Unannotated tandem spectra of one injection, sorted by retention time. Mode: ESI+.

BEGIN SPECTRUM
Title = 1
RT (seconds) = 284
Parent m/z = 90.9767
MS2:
  56.9652: 100
  88.0233: 10
  79.0179: 10
END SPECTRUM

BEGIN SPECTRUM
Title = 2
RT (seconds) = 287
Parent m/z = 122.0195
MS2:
  84.9599: 100
  122.0195: 57
  102.9705: 22
  56.9652: 12
  97.0081: 11
  105.0036: 8
END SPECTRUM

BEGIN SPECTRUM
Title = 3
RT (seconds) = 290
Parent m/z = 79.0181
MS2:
  56.9653: 100
  76.5154: 35
  67.5102: 32
END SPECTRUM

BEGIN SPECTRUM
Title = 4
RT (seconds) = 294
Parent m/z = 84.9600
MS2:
  56.9652: 100
  84.9599: 57
  71.9521: 8
END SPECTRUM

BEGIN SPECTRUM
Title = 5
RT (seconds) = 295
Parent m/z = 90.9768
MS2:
  56.9652: 100
  88.0234: 12
  79.0181: 10
END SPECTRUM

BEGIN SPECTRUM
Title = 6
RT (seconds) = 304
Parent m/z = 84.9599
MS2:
  56.9653: 100
  84.9599: 58
  71.9521: 8
END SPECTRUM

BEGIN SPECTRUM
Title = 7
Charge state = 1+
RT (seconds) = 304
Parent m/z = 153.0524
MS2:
  97.0079: 100
  125.0029: 86
  135.9456: 22
  125.9617: 20
  106.9922: 10
  88.9528: 10
  55.9348: 7
  78.9971: 5
  141.1713: 5
  109.9584: 4
END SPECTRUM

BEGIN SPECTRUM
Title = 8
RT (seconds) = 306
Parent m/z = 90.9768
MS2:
  56.9652: 100
  88.0234: 13
  79.0181: 9
END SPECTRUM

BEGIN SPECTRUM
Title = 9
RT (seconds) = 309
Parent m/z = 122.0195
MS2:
  84.9599: 100
  122.0195: 43
  102.9705: 26
  97.0076: 12
  56.9652: 9
END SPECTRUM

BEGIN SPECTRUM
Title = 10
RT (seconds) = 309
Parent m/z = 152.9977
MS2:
  97.0078: 100
  125.0027: 80
  135.9458: 22
  106.9919: 8
  125.9617: 7
  88.9527: 7
  55.9349: 7
  90.9478: 6
  102.9482: 4
  127.8398: 4
END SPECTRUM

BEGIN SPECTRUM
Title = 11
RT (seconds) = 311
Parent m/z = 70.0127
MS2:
  56.9652: 100
  67.5101: 35
END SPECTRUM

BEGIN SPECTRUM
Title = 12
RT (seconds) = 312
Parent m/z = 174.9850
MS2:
  174.9853: 100
  125.0026: 20
  84.9600: 7
  130.0322: 6
  151.9374: 4
  128.0187: 3
  153.9585: 3
  106.8789: 3
END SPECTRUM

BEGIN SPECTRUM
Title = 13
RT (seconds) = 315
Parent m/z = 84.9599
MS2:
  56.9652: 100
  84.9599: 57
  71.9521: 8
END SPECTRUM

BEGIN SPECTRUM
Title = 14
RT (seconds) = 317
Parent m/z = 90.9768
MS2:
  56.9653: 100
  88.0234: 12
  79.0181: 9
END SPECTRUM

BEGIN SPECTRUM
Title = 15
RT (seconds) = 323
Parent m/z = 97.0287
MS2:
  56.9652: 100
  72.9374: 91
  78.9973: 83
  56.9428: 57
  90.9479: 14
  60.9868: 14
  55.9349: 11
  88.0235: 10
  97.0289: 10
  69.0335: 9
END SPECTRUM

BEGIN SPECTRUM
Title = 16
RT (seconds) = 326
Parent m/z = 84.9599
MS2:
  56.9653: 100
  84.9600: 53
  71.9522: 7
END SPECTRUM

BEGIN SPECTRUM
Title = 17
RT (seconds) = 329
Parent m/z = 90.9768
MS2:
  56.9652: 100
  88.0233: 13
  79.0180: 8
END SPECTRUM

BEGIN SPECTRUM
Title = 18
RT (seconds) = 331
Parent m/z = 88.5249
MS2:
  56.9652: 100
  79.0180: 9
  70.0654: 4
END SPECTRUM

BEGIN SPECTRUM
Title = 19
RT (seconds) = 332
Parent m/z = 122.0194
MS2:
  84.9599: 100
  122.0194: 74
  102.9706: 26
  97.0078: 20
  56.9652: 5
  105.0036: 5
  79.0541: 4
END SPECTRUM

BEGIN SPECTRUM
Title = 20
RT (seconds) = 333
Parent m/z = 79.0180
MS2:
  56.9652: 100
  76.5153: 38
  67.5101: 34
  58.5049: 4
END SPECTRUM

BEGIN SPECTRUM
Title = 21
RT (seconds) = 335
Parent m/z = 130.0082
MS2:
  84.9599: 100
  97.0078: 74
  102.9706: 24
  125.9610: 21
  88.9529: 18
  120.9811: 14
  120.0240: 13
  71.9297: 7
  84.0449: 6
  56.9653: 6
END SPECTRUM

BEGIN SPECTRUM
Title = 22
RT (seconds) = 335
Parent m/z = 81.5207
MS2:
  56.9653: 100
  76.5154: 41
  67.5102: 33
  60.9581: 26
  69.5066: 11
  78.5118: 9
  58.5049: 5
END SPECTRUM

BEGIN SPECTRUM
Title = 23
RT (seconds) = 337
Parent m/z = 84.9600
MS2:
  56.9653: 100
  84.9600: 55
  71.9523: 6
END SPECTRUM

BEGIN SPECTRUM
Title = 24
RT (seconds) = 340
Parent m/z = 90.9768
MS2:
  56.9652: 100
  88.0234: 11
  79.0181: 9
END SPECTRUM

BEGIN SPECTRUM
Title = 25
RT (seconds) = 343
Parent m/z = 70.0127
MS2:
  56.9652: 100
  67.5102: 25
END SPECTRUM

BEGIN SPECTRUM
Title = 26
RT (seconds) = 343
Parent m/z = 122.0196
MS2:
  122.0195: 100
  97.0079: 24
  84.9600: 23
  56.9653: 5
  99.0036: 3
  102.9706: 3
  62.9294: 2
  79.0544: 2
  78.9974: 2
  117.9674: 2
END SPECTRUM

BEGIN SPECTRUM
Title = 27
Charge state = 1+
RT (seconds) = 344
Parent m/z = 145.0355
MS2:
  84.9599: 100
  122.0195: 37
  102.9706: 27
  116.9658: 11
  120.9812: 11
  121.9665: 9
  118.9675: 6
END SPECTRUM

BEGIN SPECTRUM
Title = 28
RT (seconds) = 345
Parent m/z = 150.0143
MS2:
  150.0143: 100
  122.0195: 98
  99.0035: 33
  125.9610: 24
  128.0191: 19
  84.9599: 17
  107.9504: 9
  130.9665: 7
  105.9635: 7
  132.0039: 6
END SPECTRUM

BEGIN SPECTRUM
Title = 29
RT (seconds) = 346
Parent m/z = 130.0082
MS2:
  97.0079: 100
  84.9598: 28
  125.9613: 27
  120.0241: 22
  71.9295: 16
  84.0445: 14
  88.9528: 13
  107.9506: 12
  59.0607: 5
  78.9973: 5
END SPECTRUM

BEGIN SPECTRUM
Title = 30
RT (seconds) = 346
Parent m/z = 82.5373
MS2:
  56.9653: 100
  71.0294: 100
  80.0345: 41
END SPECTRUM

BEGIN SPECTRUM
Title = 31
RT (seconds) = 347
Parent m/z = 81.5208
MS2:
  56.9652: 100
  60.9581: 15
  71.0294: 7
END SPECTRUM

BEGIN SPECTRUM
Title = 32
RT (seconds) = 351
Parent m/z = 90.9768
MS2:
  56.9653: 100
  88.0234: 12
  79.0181: 8
END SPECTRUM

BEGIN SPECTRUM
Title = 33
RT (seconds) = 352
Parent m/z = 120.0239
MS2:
  120.0240: 100
  97.0079: 75
  84.9599: 22
  78.9974: 10
  102.9705: 8
END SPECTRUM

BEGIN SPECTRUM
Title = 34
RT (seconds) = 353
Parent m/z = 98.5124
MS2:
  87.0043: 100
  56.9653: 25
  96.0096: 23
  72.9374: 14
  90.9479: 9
  97.0086: 7
  88.0236: 5
  79.0180: 5
END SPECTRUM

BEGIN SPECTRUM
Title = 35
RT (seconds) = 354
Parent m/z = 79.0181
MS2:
  56.9652: 100
  76.5153: 36
  67.5101: 31
  58.5050: 4
END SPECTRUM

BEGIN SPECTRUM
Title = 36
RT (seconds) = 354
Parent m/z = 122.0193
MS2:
  122.0193: 100
  97.0077: 26
  88.0231: 10
  84.9598: 10
  79.0179: 4
  56.9652: 3
  78.9969: 3
  99.0034: 2
  58.9806: 2
END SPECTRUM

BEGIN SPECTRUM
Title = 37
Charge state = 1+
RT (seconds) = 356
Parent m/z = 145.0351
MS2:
  84.9598: 100
  122.0194: 89
  102.9704: 24
  121.9662: 14
  120.9810: 13
  97.0077: 4
  56.9651: 4
END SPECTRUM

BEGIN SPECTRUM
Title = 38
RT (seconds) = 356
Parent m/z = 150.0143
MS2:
  150.0146: 100
  122.0196: 84
  99.0036: 25
  125.9618: 23
  107.9508: 7
  90.9037: 6
  89.9404: 6
  128.0195: 6
  105.9631: 5
  126.9723: 5
END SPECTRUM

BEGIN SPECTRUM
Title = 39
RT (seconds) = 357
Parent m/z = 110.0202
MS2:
  87.0042: 100
  96.0094: 24
  56.9652: 8
  97.0097: 6
  88.0234: 5
  88.0043: 5
END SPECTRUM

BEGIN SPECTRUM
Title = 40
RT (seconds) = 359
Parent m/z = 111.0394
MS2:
  87.0042: 100
  97.0097: 40
  88.0236: 34
  56.9653: 28
  88.0044: 27
  96.0098: 23
  79.0181: 19
  98.0076: 7
  70.9421: 6
  106.0150: 5
END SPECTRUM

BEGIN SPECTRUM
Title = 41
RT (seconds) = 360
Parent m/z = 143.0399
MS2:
  84.9600: 100
  102.9706: 24
  120.0239: 17
  113.9640: 16
  131.9746: 12
  120.9812: 10
  72.9375: 10
  90.9479: 5
  56.9428: 5
END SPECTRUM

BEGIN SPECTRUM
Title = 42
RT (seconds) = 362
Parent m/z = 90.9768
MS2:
  56.9653: 100
  88.0235: 13
  79.0182: 8
END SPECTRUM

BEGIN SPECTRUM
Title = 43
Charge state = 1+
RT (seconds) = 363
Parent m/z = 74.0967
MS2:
  74.0966: 100
  55.0548: 15
  56.0500: 13
  56.9652: 7
  59.5216: 6
  57.0453: 5
  71.0294: 5
  56.1419: 3
  60.4140: 3
END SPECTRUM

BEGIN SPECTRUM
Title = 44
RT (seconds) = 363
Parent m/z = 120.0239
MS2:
  120.0239: 100
  97.0079: 81
  84.9600: 14
  78.9974: 5
END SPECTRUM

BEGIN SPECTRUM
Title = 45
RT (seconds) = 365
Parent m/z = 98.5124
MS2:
  87.0042: 100
  96.0095: 23
  56.9652: 13
  72.9373: 9
  90.9479: 8
  77.9989: 4
END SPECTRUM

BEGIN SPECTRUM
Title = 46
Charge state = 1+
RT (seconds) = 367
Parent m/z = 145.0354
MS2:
  122.0195: 100
  84.9599: 69
  102.9708: 14
  121.9663: 12
  120.9810: 9
  97.0080: 8
  59.0609: 7
END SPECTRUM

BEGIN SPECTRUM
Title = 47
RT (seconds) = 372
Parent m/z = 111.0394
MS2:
  87.0043: 100
  97.0098: 42
  88.0045: 24
  56.9653: 24
  96.0096: 23
  88.0234: 23
  79.0181: 14
  98.0075: 9
  106.0150: 5
  77.0132: 5
END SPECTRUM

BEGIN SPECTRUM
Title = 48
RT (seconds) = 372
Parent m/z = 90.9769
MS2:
  56.9652: 100
  88.0234: 12
  79.0180: 8
END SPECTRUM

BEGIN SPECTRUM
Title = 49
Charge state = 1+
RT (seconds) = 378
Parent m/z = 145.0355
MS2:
  122.0194: 100
  84.9598: 71
  102.9704: 16
  121.9663: 16
  97.0076: 7
  120.9810: 7
  59.0608: 7
END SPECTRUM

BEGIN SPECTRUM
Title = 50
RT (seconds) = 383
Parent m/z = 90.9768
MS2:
  56.9653: 100
  88.0235: 12
  79.0182: 9
END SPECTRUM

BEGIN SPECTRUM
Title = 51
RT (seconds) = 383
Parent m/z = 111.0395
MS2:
  87.0044: 100
  97.0099: 39
  88.0045: 28
  96.0097: 24
  56.9654: 21
  88.0235: 17
  79.0182: 14
  77.9988: 6
  106.0153: 6
  98.0076: 6
END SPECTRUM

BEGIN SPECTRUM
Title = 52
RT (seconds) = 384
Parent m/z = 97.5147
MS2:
  87.0042: 100
  96.0094: 22
  56.9652: 20
  86.0066: 15
  72.9373: 11
  90.9479: 9
  95.0117: 5
END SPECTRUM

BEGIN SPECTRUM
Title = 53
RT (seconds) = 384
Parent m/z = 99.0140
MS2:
  87.0042: 100
  56.9652: 52
  88.0234: 27
  96.0095: 26
  97.0097: 19
  72.9372: 13
  88.0045: 13
  79.0179: 12
  90.9477: 8
END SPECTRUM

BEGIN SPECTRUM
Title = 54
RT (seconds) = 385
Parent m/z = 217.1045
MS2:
  217.1044: 100
  194.9432: 26
  157.0259: 17
  80.9479: 4
  193.9475: 3
  100.9707: 2
  63.0599: 2
END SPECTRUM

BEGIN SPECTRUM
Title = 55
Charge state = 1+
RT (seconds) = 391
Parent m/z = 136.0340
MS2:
  59.0496: 100
  119.0164: 30
  90.9475: 18
  112.0723: 17
  57.9339: 16
  54.0075: 15
END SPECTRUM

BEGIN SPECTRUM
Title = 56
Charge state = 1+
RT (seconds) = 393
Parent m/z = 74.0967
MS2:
  74.0967: 100
  56.0500: 16
  59.5216: 15
  57.0453: 5
  68.5269: 4
  60.8050: 3
  71.0297: 3
END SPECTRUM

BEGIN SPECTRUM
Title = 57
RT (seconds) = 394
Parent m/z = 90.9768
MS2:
  56.9652: 100
  88.0234: 11
  79.0180: 9
END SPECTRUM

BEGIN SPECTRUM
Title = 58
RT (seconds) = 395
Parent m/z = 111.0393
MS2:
  87.0043: 100
  97.0098: 34
  88.0044: 22
  96.0096: 21
  88.0233: 18
  56.9652: 18
  79.0181: 12
  98.0075: 6
  106.0149: 5
  77.9988: 4
END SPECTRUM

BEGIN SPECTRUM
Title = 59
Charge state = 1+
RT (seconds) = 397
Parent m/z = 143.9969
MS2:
  84.9599: 100
  122.0194: 40
  102.9705: 24
  120.0236: 12
  120.9810: 11
  59.0608: 7
  121.9663: 6
  97.0077: 6
END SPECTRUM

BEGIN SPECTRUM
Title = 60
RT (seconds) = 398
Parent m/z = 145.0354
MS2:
  122.0194: 100
  84.9598: 47
  102.9705: 11
  109.1014: 11
  121.9664: 11
  97.0078: 6
  120.9814: 4
END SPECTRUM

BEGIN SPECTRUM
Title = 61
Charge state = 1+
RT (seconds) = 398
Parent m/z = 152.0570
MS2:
  152.0570: 100
  128.0195: 13
  102.9485: 6
  59.0492: 6
  84.9598: 6
  124.9204: 6
END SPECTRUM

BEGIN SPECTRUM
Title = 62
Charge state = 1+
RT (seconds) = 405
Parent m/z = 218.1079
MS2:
  218.1079: 100
  194.9433: 50
  172.9520: 46
  190.9624: 35
  136.0756: 9
  154.9419: 8
  58.0654: 7
  144.8899: 6
  51.9873: 6
  92.9137: 5
END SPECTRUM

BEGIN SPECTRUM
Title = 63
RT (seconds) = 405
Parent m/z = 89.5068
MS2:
  56.9652: 100
  87.0041: 41
  79.0179: 9
  72.9372: 8
END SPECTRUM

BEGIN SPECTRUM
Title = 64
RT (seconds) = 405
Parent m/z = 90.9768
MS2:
  56.9652: 100
  88.0233: 10
  79.0180: 9
END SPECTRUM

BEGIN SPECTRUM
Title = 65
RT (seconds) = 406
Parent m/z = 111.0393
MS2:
  87.0042: 100
  97.0097: 38
  88.0044: 24
  96.0095: 21
  56.9652: 19
  88.0233: 18
  79.0181: 16
  98.0074: 8
  89.0020: 5
END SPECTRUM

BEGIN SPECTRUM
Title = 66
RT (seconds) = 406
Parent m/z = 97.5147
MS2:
  87.0042: 100
  56.9652: 21
  96.0095: 21
  86.0065: 17
  72.9373: 11
  90.9479: 6
  95.0116: 4
END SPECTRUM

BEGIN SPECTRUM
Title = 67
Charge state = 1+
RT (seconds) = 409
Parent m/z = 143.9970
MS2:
  84.9599: 100
  122.0195: 38
  102.9705: 23
  120.0239: 13
  120.9809: 10
  59.0608: 8
  121.9665: 7
  97.0078: 6
  55.0182: 4
END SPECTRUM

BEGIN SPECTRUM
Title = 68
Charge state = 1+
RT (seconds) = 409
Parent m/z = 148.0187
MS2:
  122.0194: 100
  125.9612: 39
  99.0032: 28
  107.9507: 22
  128.0193: 21
  144.9828: 13
  67.9351: 10
  89.9402: 9
  140.9506: 8
  130.9664: 8
END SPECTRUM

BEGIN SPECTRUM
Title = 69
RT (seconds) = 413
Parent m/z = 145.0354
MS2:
  122.0194: 100
  84.9599: 36
  121.9664: 12
  102.9705: 9
  97.0076: 9
  59.0608: 5
END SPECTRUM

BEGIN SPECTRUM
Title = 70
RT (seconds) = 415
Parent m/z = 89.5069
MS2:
  56.9652: 100
  87.0043: 45
  72.9373: 13
  79.0181: 7
END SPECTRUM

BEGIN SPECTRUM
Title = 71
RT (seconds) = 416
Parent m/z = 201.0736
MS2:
  201.0738: 100
  177.9565: 16
  146.9616: 14
  128.9512: 13
  155.9752: 12
  114.9717: 4
  132.9593: 3
  153.9568: 3
  159.9464: 3
  170.1190: 3
END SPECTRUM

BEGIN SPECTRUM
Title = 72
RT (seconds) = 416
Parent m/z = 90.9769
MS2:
  56.9653: 100
  88.0235: 11
  79.0182: 8
END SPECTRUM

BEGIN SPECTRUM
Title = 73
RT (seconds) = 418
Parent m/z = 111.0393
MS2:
  87.0044: 100
  97.0099: 28
  88.0045: 20
  96.0096: 19
  88.0234: 17
  56.9653: 16
  79.0182: 13
  98.0075: 7
END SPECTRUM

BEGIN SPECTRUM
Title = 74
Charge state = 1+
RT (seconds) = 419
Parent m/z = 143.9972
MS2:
  84.9599: 100
  122.0195: 44
  102.9705: 26
  120.0238: 13
  120.9811: 9
  121.9667: 8
  59.0608: 6
  97.0078: 5
  56.9653: 4
END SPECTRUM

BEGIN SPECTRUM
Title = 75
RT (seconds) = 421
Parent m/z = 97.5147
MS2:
  87.0042: 100
  56.9652: 28
  96.0095: 23
  86.0065: 13
  72.9372: 12
  90.9480: 7
  77.9991: 5
  95.0118: 5
  56.0499: 5
END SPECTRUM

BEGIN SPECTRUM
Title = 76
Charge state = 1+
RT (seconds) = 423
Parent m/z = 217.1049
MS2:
  217.1050: 100
  194.9437: 30
  116.1068: 20
  80.9481: 9
  212.9549: 5
  137.0395: 5
  115.0501: 5
  128.8358: 4
END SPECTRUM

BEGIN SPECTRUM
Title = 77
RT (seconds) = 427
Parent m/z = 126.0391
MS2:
  84.9599: 100
  56.9653: 29
  102.9705: 24
  120.9812: 10
  95.0495: 7
  112.0285: 6
  67.0547: 4
END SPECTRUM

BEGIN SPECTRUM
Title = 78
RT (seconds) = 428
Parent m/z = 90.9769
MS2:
  56.9653: 100
  88.0235: 11
  79.0181: 8
END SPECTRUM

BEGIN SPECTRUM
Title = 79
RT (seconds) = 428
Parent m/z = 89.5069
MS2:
  56.9652: 100
  87.0042: 43
  79.0181: 8
  72.9373: 8
END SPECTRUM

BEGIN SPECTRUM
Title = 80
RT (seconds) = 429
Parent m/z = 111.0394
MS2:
  87.0041: 100
  97.0096: 33
  96.0094: 23
  88.0043: 22
  56.9652: 19
  88.0232: 17
  79.0180: 14
  77.9988: 5
  89.0019: 4
  98.0071: 4
END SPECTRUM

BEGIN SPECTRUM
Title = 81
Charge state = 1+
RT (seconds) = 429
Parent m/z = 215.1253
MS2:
  215.1245: 100
  157.0259: 11
  116.1068: 6
  150.9531: 5
  99.9974: 5
END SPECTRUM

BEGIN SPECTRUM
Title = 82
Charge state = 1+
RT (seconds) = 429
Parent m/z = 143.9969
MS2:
  84.9600: 100
  122.0195: 55
  102.9706: 22
  121.9665: 22
  120.0240: 14
  120.9811: 11
  97.0079: 7
  59.0608: 6
  56.9653: 5
  81.0701: 4
END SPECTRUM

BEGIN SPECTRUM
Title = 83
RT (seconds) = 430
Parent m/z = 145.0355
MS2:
  122.0196: 100
  121.9665: 41
  84.9600: 35
  102.9706: 8
  97.0079: 8
  62.9294: 7
  81.0701: 6
END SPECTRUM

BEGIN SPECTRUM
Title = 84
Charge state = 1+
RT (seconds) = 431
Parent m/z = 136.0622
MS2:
  136.0621: 100
  119.0164: 22
  91.0545: 9
  93.0702: 7
  80.0496: 6
END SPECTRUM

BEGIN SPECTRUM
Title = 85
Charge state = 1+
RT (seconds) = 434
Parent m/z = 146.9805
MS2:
  123.9646: 100
  64.9276: 17
  86.0966: 11
  124.0152: 8
  146.9809: 5
END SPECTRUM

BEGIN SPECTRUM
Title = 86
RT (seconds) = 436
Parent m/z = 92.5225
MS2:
  60.9581: 100
  56.9652: 11
  90.0200: 11
  58.9614: 7
  71.0290: 5
  81.0144: 5
  77.9757: 5
END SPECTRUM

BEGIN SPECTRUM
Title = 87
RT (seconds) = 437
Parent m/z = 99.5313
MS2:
  56.9652: 100
  87.0043: 97
  88.0234: 38
  97.0098: 37
  96.0096: 34
  79.0180: 22
  88.0045: 21
  72.9373: 15
  86.0188: 7
  98.0076: 5
END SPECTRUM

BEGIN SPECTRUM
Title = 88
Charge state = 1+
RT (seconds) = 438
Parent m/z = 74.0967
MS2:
  74.0966: 100
  56.0500: 14
  59.5215: 6
  57.0454: 4
  68.5268: 4
  71.0295: 3
  65.7118: 3
  55.6313: 3
  67.1233: 3
  58.8925: 2
END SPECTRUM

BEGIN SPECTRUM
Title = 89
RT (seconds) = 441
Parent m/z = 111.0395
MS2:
  87.0042: 100
  97.0097: 29
  88.0043: 22
  96.0095: 21
  56.9652: 17
  88.0233: 15
  79.0180: 11
  98.0073: 7
  89.0022: 5
END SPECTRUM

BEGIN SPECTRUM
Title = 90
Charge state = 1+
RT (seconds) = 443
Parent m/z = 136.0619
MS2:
  136.0622: 100
  119.0167: 10
  101.9374: 5
END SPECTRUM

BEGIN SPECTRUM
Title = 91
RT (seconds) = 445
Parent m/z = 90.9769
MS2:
  56.9652: 100
  88.0233: 12
  79.0180: 7
END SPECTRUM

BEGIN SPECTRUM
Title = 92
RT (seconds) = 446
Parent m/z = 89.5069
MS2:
  56.9652: 100
  87.0043: 44
  79.0180: 10
  72.9374: 10
  72.0810: 4
END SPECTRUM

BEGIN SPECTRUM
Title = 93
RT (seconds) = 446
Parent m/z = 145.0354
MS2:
  121.9664: 100
  122.0195: 68
  84.9599: 25
  62.9294: 18
  97.0079: 6
  102.9702: 6
  103.9558: 4
END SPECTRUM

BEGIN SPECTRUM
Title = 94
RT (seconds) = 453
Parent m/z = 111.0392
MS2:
  87.0042: 100
  97.0096: 28
  88.0043: 25
  96.0094: 25
  56.9651: 18
  88.0232: 17
  79.0180: 12
  98.0073: 7
  77.9987: 5
  106.0146: 4
END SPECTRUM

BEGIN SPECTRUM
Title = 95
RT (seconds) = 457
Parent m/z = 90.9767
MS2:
  56.9653: 100
  88.0234: 10
  79.0181: 8
END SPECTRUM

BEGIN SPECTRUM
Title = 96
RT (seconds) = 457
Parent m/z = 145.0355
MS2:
  121.9661: 100
  122.0192: 83
  84.9597: 27
  62.9293: 16
  97.0076: 6
  102.9703: 6
  120.9806: 4
END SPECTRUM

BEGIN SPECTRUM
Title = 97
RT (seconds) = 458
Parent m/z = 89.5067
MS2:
  56.9651: 100
  87.0041: 42
  79.0179: 10
  72.9373: 8
END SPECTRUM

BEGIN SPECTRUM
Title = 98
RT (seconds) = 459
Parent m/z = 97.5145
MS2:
  87.0041: 100
  56.9651: 37
  96.0094: 22
  86.0064: 15
  72.9371: 12
  90.9477: 9
  56.0500: 8
  95.0119: 5
END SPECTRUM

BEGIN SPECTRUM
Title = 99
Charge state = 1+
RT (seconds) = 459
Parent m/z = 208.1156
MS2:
  191.0892: 100
  147.0662: 62
  192.0934: 14
  147.0992: 11
  162.1105: 8
  148.0705: 6
END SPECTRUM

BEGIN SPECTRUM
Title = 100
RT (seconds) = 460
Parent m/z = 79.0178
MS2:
  56.9651: 100
  76.5152: 39
  67.5100: 32
END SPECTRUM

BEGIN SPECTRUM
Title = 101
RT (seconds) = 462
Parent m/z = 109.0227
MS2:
  87.0042: 100
  96.0095: 20
  86.0066: 11
  77.9987: 4
END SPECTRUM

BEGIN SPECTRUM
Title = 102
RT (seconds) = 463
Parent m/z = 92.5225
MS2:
  60.9581: 100
  56.9652: 9
  81.0146: 7
  90.0196: 7
  57.0368: 6
END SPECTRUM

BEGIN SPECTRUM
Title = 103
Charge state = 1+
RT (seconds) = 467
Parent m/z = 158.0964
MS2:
  158.0965: 100
  55.9348: 16
  128.9508: 13
  146.9615: 13
  153.9560: 9
  125.0027: 8
  135.9456: 6
  125.9610: 5
  114.9715: 4
  90.9767: 3
END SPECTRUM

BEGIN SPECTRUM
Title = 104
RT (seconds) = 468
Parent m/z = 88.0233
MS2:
  56.9652: 100
  70.0654: 70
  88.0233: 10
  79.0180: 5
  72.9373: 5
END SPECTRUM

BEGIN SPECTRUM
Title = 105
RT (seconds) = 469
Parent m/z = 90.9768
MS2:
  56.9652: 100
  88.0234: 10
  79.0181: 8
END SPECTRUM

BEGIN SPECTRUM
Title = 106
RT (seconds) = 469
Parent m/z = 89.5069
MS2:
  56.9652: 100
  87.0042: 40
  72.9373: 11
  79.0180: 9
END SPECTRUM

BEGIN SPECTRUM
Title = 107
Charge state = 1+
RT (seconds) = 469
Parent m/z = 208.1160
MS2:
  84.9599: 100
  191.0896: 34
  143.9973: 33
  102.9704: 26
  147.0662: 21
  125.9862: 18
  149.0605: 12
  120.9812: 11
END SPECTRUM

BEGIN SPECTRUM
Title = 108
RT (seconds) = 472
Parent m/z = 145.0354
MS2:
  121.9663: 100
  122.0194: 88
  84.9599: 33
  62.9294: 20
  102.9705: 7
  97.0077: 6
END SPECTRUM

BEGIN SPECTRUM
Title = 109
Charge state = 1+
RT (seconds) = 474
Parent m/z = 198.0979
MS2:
  198.0988: 100
  140.0732: 27
  138.0666: 12
  112.0779: 1
END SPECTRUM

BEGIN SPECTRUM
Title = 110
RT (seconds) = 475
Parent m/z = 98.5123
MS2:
  87.0042: 100
  96.0094: 32
  57.0452: 30
  56.9652: 24
  72.9372: 13
  90.9480: 6
END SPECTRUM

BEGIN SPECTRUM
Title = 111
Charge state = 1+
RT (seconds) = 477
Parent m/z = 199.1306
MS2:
  199.1306: 100
  146.9616: 35
  128.9509: 31
  153.9562: 13
  114.9717: 10
  135.9452: 8
  158.9615: 8
  125.9612: 7
  176.9711: 6
  55.9348: 6
END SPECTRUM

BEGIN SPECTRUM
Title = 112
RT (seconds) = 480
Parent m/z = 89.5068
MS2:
  56.9652: 100
  87.0043: 32
  72.9373: 8
  79.0180: 8
END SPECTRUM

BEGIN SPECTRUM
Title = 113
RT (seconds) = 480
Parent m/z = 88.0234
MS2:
  56.9652: 100
  70.0654: 72
  88.0233: 5
  72.9373: 5
  71.0495: 4
END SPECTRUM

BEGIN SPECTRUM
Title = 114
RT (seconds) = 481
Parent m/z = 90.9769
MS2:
  56.9653: 100
  88.0234: 10
  79.0181: 7
END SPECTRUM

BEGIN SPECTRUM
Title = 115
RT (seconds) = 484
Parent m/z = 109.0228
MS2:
  87.0043: 100
  96.0096: 26
  86.0066: 12
END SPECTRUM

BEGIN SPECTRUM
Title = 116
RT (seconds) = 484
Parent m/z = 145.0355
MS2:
  121.9665: 100
  122.0196: 78
  84.9600: 24
  62.9295: 18
  90.0200: 9
  102.9705: 6
  97.0079: 6
  81.0146: 6
END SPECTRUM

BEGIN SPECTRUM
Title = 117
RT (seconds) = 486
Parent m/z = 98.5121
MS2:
  87.0040: 100
  57.0450: 36
  96.0093: 31
  56.9651: 22
  72.9372: 12
  90.9477: 7
END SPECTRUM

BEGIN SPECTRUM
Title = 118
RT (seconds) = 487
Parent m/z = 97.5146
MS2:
  87.0041: 100
  56.9652: 41
  96.0094: 29
  86.0065: 23
  56.0498: 13
  72.9373: 10
  90.9478: 10
END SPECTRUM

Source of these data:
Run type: pooled QC
Method: positive mode, data-dependent MS2, Q Exactive
Project: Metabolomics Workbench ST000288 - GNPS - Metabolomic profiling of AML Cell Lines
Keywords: Metabolomics Workbench, ST000288, In vitro study
